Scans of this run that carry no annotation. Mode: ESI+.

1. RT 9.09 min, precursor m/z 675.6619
360.3508 / 21
640.6254 / 100
658.6351 / 2
675.6609 / 13

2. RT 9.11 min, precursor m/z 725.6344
59.0630 / 11
102.1301 / 1
335.1250 / 14
399.3282 / 2
413.2621 / 12
553.3246 / 1
648.6368 / 1
665.4913 / 6
665.6124 / 3
666.4659 / 4
666.4906 / 2
690.6346 / 3
707.5255 / 2
725.6325 / 100

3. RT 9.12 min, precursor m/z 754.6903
88.1133 / 26
96.9233 / 1
102.1288 / 1
184.0728 / 2
481.3822 / 1
495.4431 / 5
551.5216 / 2
696.5719 / 1
696.6099 / 1
736.7082 / 1
737.4951 / 2
737.6379 / 2
737.6733 / 2
754.6843 / 100

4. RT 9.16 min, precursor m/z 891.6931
573.4902 / 2
574.4872 / 2
575.5023 / 4
576.5049 / 6
577.5232 / 1
578.5206 / 2
599.5009 / 2
600.5038 / 6
602.5208 / 2
635.4692 / 1
806.5564 / 1
856.7442 / 25
874.7558 / 3
891.7006 / 100

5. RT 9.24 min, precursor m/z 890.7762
261.2232 / 6
573.4856 / 26
575.5046 / 19
577.5160 / 18
591.4835 / 9
592.4933 / 3
593.5026 / 4
599.5004 / 22
601.5169 / 19
617.5009 / 5
837.7382 / 4
855.7390 / 100
873.7386 / 8
890.7704 / 91

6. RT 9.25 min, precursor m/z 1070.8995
301.1425 / 1
413.2643 / 90
414.2686 / 1
663.4561 / 3
679.6133 / 1
680.6163 / 100
1070.8912 / 94

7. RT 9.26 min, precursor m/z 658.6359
360.3517 / 15
640.6262 / 100
658.6442 / 10

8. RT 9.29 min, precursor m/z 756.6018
184.0720 / 6
337.2409 / 9
365.1320 / 2
366.1407 / 1
369.3489 / 2
397.2983 / 2
483.3637 / 2
551.5011 / 3
687.5931 / 1
696.5807 / 19
697.4669 / 1
700.6356 / 1
721.6089 / 1
756.6011 / 100

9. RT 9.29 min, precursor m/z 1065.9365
113.1344 / 7
149.0220 / 22
184.0702 / 6
279.1486 / 7
279.1628 / 6
391.2844 / 100
639.3156 / 7
640.6180 / 86
640.6580 / 16
675.6017 / 9
675.6780 / 27
943.6989 / 5
1005.7458 / 8
1048.8269 / 11

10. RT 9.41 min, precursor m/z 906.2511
147.0657 / 1
207.0285 / 1
221.0824 / 3
266.9963 / 1
281.0489 / 3
295.1036 / 1
341.0161 / 4
355.0702 / 10
415.0397 / 1
429.0876 / 15
503.1071 / 1
889.2285 / 1
903.3246 / 1
906.2548 / 100

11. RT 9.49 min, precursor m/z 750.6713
88.1132 / 75
715.5881 / 7
750.6623 / 100

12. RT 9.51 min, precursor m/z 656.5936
281.0212 / 11
309.0439 / 18
313.2760 / 9
369.3505 / 93
411.3514 / 12
439.3817 / 60
467.4024 / 8
495.4442 / 16
591.3747 / 32
621.4221 / 8
639.5515 / 8
639.5790 / 8
639.6314 / 9
656.5848 / 100

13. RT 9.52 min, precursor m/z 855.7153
59.0638 / 7
184.0673 / 1
534.4521 / 3
536.4575 / 1
566.5161 / 3
575.5158 / 1
770.6406 / 17
838.6918 / 7
855.7083 / 100

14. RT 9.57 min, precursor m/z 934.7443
339.2872 / 4
589.4877 / 2
599.5020 / 6
613.4766 / 2
615.4936 / 4
621.4883 / 4
623.4999 / 46
625.5178 / 6
647.4978 / 4
649.5176 / 2
899.7037 / 1
899.7452 / 1
917.7169 / 12
934.7398 / 100

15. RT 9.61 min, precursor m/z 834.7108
88.1137 / 2
184.0735 / 33
521.4512 / 2
523.4691 / 16
530.5187 / 2
549.4825 / 2
561.4591 / 2
575.5005 / 33
577.5172 / 40
651.5152 / 3
775.5016 / 2
775.5201 / 2
817.6829 / 6
834.7018 / 100

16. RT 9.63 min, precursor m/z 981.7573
281.0501 / 4
291.2320 / 5
292.2340 / 2
355.0691 / 3
429.0896 / 4
430.0869 / 3
503.1072 / 2
504.1042 / 3
655.4915 / 4
656.4935 / 8
896.6768 / 3
921.6893 / 4
964.7261 / 100
981.7555 / 61

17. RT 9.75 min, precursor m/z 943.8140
285.2212 / 8
337.2735 / 22
338.2773 / 12
339.2883 / 10
597.4844 / 8
598.4885 / 15
621.4849 / 44
622.4884 / 74
623.5007 / 65
624.5032 / 100
644.4722 / 8
645.4839 / 9
646.4890 / 21
926.7269 / 57

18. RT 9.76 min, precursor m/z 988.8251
88.1136 / 11
347.1952 / 1
627.5325 / 1
651.5305 / 1
907.5239 / 2
947.7067 / 2
953.6086 / 1
971.6186 / 1
985.6467 / 1
988.8240 / 100

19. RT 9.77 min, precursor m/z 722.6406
88.1141 / 22
102.1259 / 2
579.5543 / 2
581.5296 / 7
607.5366 / 3
704.6962 / 6
704.7154 / 4
704.7358 / 7
705.4737 / 7
722.6390 / 100

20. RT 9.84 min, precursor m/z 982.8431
88.1136 / 21
337.2773 / 6
635.4976 / 40
636.5029 / 20
637.5058 / 26
649.5141 / 52
685.4959 / 8
685.5232 / 21
897.6845 / 65
900.6736 / 6
900.7114 / 61
923.7040 / 24
924.7092 / 100
965.7371 / 89

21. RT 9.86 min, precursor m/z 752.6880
88.1135 / 26
89.1191 / 2
479.4393 / 1
481.4146 / 2
483.3650 / 4
507.4358 / 2
665.5693 / 2
692.5106 / 1
717.6712 / 2
734.6924 / 1
735.4821 / 2
752.6828 / 100

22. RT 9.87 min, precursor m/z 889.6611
88.1129 / 8
89.1163 / 1
575.5028 / 3
576.5038 / 5
577.5163 / 3
578.5151 / 6
590.4742 / 1
601.5173 / 7
602.5185 / 14
603.5267 / 1
604.5348 / 2
630.5491 / 1
872.7320 / 3
889.6606 / 100

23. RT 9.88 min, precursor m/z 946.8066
337.2723 / 11
338.2769 / 11
599.4990 / 38
600.5034 / 100
601.5068 / 97
623.4968 / 25
624.5027 / 52
625.5074 / 61
626.5182 / 24
627.5218 / 27
647.4916 / 17
648.5038 / 47
649.5059 / 60
929.7433 / 78

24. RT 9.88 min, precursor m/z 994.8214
203.1780 / 6
269.2269 / 5
287.2360 / 5
313.2504 / 4
337.2712 / 4
361.2732 / 4
387.2868 / 13
647.4979 / 32
649.5157 / 95
671.4979 / 8
673.5142 / 100
675.5304 / 16
697.5088 / 18
977.7542 / 46

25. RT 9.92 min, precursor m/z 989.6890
88.1133 / 13
89.1171 / 1
347.1943 / 1
349.2157 / 1
373.2092 / 1
626.5076 / 1
663.4901 / 3
685.4269 / 1
685.4793 / 1
687.4789 / 1
923.7088 / 1
972.7464 / 1
972.7848 / 1
989.6884 / 100

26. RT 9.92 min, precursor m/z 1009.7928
59.0627 / 3
88.1135 / 2
623.4991 / 4
645.4830 / 1
669.4934 / 1
924.6614 / 1
924.6997 / 11
927.7061 / 2
927.7383 / 2
948.6781 / 2
949.7244 / 30
951.7166 / 16
965.7194 / 2
1009.7841 / 100

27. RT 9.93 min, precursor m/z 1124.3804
88.1121 / 100
1008.6590 / 30
1064.6447 / 31

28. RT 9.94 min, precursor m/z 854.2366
548.7527 / 1
548.7752 / 5
549.7778 / 56
550.7733 / 4
599.5134 / 1
612.8992 / 2
613.8926 / 32
613.9479 / 1
614.8610 / 1
614.8909 / 2
849.6569 / 1
849.6916 / 7
854.2318 / 100

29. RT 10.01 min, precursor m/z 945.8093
203.1788 / 7
269.2256 / 7
287.2360 / 6
313.2731 / 20
314.2764 / 9
599.5002 / 53
600.5036 / 87
623.4999 / 54
624.5037 / 100
625.5162 / 13
626.5186 / 25
671.4984 / 10
672.5024 / 27
928.7414 / 45

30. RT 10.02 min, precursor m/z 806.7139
184.0732 / 12
507.4368 / 7
509.4546 / 5
521.4505 / 3
533.4526 / 13
535.4684 / 13
547.4688 / 10
549.4841 / 18
561.4912 / 7
563.4973 / 4
575.5031 / 3
577.5146 / 21
589.5221 / 3
806.7207 / 100

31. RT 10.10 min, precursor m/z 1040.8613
88.1133 / 7
137.0488 / 1
875.7164 / 2
876.7084 / 1
927.7170 / 2
927.7662 / 2
953.8401 / 1
953.8837 / 1
955.7737 / 3
981.7120 / 2
987.7328 / 8
987.7740 / 7
1023.6741 / 1
1040.8535 / 100

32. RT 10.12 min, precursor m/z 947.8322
339.2885 / 20
340.2920 / 11
601.5162 / 26
602.5186 / 100
623.5009 / 11
624.5033 / 19
625.5151 / 59
626.5179 / 90
628.5331 / 14
647.4997 / 13
648.5036 / 28
649.5154 / 8
650.5193 / 14
930.7562 / 52

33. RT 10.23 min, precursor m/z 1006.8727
88.1127 / 1
100.1114 / 1
102.1287 / 13
1006.8708 / 100

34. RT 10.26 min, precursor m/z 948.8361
311.2350 / 7
339.2877 / 15
575.4958 / 6
601.5139 / 45
603.5291 / 100
623.4990 / 9
625.5140 / 32
627.5295 / 46
629.5456 / 14
647.4971 / 5
649.5137 / 59
651.5302 / 17
675.5279 / 5
931.7668 / 48

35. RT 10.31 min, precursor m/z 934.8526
102.1287 / 12
103.1315 / 3
262.2514 / 5
264.2681 / 4
280.2589 / 1
589.5131 / 1
612.6051 / 5
613.5161 / 1
614.6233 / 2
630.6144 / 65
632.6312 / 17
749.4169 / 1
916.8441 / 4
934.8584 / 100

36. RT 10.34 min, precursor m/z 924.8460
269.2257 / 8
287.2364 / 13
313.2560 / 20
339.2881 / 22
575.4996 / 19
577.5140 / 74
601.5153 / 40
603.5292 / 98
625.5133 / 89
627.5312 / 24
651.5292 / 74
889.7570 / 10
907.7665 / 100
921.8391 / 7

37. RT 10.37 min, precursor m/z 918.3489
611.8819 / 1
611.9304 / 2
612.8829 / 26
613.8881 / 100
614.8961 / 26
615.8931 / 2
915.4156 / 2
918.3445 / 85

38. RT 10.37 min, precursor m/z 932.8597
60.0842 / 1
74.0993 / 1
88.1133 / 1
100.1134 / 1
102.1288 / 26
628.5300 / 1
648.6353 / 1
929.8470 / 1
929.8896 / 1
930.7505 / 3
932.8527 / 100

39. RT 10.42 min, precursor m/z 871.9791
550.4862 / 27
576.4950 / 70
576.5311 / 28
598.4833 / 100
784.5693 / 33
784.5970 / 33

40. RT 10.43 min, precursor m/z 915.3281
609.8659 / 6
610.8706 / 51
611.8778 / 52
612.8830 / 36
613.8892 / 15
614.8937 / 2
912.4102 / 1
915.3289 / 100

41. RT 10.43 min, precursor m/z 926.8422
577.5162 / 10
578.5207 / 16
579.5231 / 14
599.5015 / 47
601.5167 / 55
603.5320 / 22
604.5342 / 12
605.5397 / 15
625.5128 / 8
627.5317 / 79
629.5473 / 100
653.5456 / 9
891.7736 / 7
909.7856 / 76

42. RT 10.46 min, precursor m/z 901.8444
577.5156 / 24
578.5186 / 41
599.5000 / 37
600.5034 / 64
601.5156 / 59
602.5177 / 97
603.5314 / 64
604.5338 / 100
605.5475 / 11
606.5494 / 20
627.5318 / 15
628.5347 / 35
866.7608 / 12
884.7726 / 74

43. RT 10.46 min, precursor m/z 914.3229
591.5291 / 4
592.5366 / 6
608.8539 / 2
609.8657 / 21
610.8716 / 25
611.8754 / 20
612.8798 / 9
613.8880 / 5
614.5215 / 2
625.5156 / 1
626.5234 / 2
895.8660 / 1
896.7662 / 2
914.3211 / 100

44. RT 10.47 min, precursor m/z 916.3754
610.8709 / 10
611.8756 / 100
612.8815 / 94
613.8859 / 35
614.8894 / 4

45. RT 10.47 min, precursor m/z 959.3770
88.1144 / 18
100.1137 / 7
102.1285 / 6
654.6106 / 100
655.6119 / 16
959.3762 / 71

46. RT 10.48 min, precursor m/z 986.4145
88.1127 / 11
89.1202 / 1
102.1264 / 3
681.6098 / 1
986.4108 / 100

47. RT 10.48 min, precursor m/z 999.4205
88.1134 / 8
89.1202 / 2
100.1136 / 4
102.1277 / 6
116.1450 / 3
982.5415 / 1
999.4166 / 100

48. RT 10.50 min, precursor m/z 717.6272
147.1169 / 2
148.1194 / 2
161.1303 / 2
162.1353 / 2
184.0732 / 2
243.2089 / 1
244.2142 / 2
258.2293 / 2
369.3501 / 31
370.3533 / 89
371.3574 / 87
372.3589 / 35
700.5988 / 4
717.6228 / 100

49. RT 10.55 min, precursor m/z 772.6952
83.0863 / 1
100.1135 / 26
184.0742 / 1
343.1931 / 12
344.1976 / 7
369.3495 / 2
370.3526 / 2
770.2512 / 1
772.6905 / 100

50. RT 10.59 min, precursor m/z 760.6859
88.0767 / 8
88.1136 / 66
116.1419 / 4
184.0732 / 100
185.0793 / 6
186.0836 / 4
358.1711 / 3
758.1189 / 3
760.6913 / 89

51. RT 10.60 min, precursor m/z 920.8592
88.1138 / 13
575.5056 / 3
577.5143 / 4
578.5211 / 1
579.5294 / 2
603.5284 / 3
604.5323 / 1
860.7795 / 1
903.7866 / 1
920.8562 / 100

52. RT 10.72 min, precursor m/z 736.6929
88.0769 / 6
88.1131 / 68
116.1401 / 1
179.0017 / 3
185.0735 / 1
383.2457 / 2
431.2924 / 3
611.2635 / 1
683.5760 / 1
701.5734 / 7
701.5931 / 3
719.5555 / 1
719.5839 / 2
736.6893 / 100

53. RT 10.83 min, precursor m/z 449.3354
59.0636 / 41
84.0825 / 1
88.1134 / 7
89.1118 / 1
102.1281 / 11
102.1357 / 3
388.9782 / 4
449.3416 / 100

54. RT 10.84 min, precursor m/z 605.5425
71.0872 / 1
88.1153 / 1
97.1020 / 1
123.1205 / 1
215.1285 / 1
267.2745 / 1
335.1755 / 3
603.6262 / 2
605.5464 / 100

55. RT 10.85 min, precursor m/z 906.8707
576.5036 / 7
577.5152 / 32
578.5217 / 2
579.5270 / 4
603.5326 / 23
604.5372 / 72
605.5413 / 100
606.5521 / 47
607.5583 / 73
608.5664 / 28
609.5706 / 29
632.5686 / 8
633.5747 / 25
889.8096 / 5

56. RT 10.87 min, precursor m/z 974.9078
88.1125 / 9
100.1139 / 1
670.5807 / 1
872.7730 / 4
873.7751 / 19
889.7550 / 2
956.9363 / 3
957.7897 / 1
957.8499 / 1
971.7845 / 1
974.8963 / 100

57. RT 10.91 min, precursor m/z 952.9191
102.1276 / 12
103.1319 / 5
601.5328 / 4
603.5458 / 3
607.5499 / 3
621.2889 / 2
627.5244 / 2
631.5615 / 3
651.5295 / 2
653.5381 / 3
655.5711 / 6
845.5381 / 7
935.7636 / 3
952.9079 / 100

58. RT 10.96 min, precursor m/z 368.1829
88.1144 / 74
89.1185 / 9
101.0608 / 16
101.0693 / 7
102.1308 / 34
233.2370 / 20
280.1025 / 16
281.0972 / 12
281.1665 / 5
323.9508 / 18
324.0193 / 18
333.2896 / 30
351.2379 / 41
368.1809 / 100

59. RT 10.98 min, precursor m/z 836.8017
184.0727 / 67
535.5041 / 19
549.4728 / 11
551.4987 / 18
563.4915 / 11
563.5334 / 96
565.5523 / 40
579.5410 / 19
593.5819 / 20
776.5941 / 13
777.5807 / 15
819.5398 / 11
819.7935 / 15
836.7905 / 100

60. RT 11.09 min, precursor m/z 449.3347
59.0636 / 100
88.1133 / 19
89.1137 / 4
102.1304 / 24
103.1371 / 3
149.0219 / 3
279.1360 / 5
326.2041 / 3
350.3316 / 12
363.0004 / 6
366.1845 / 1
366.2048 / 7
389.2442 / 10
432.3042 / 6

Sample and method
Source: Rattus norvegicus
Material: plasma
Sex: Male
Treatment: untrained control
Time: 4 week of age
Method: RP LC-QTOF
Strain: low capacity runner (LCR)
Title: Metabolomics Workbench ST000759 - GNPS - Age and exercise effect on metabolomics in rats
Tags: Metabolomics Workbench, ST000759, MS analysis
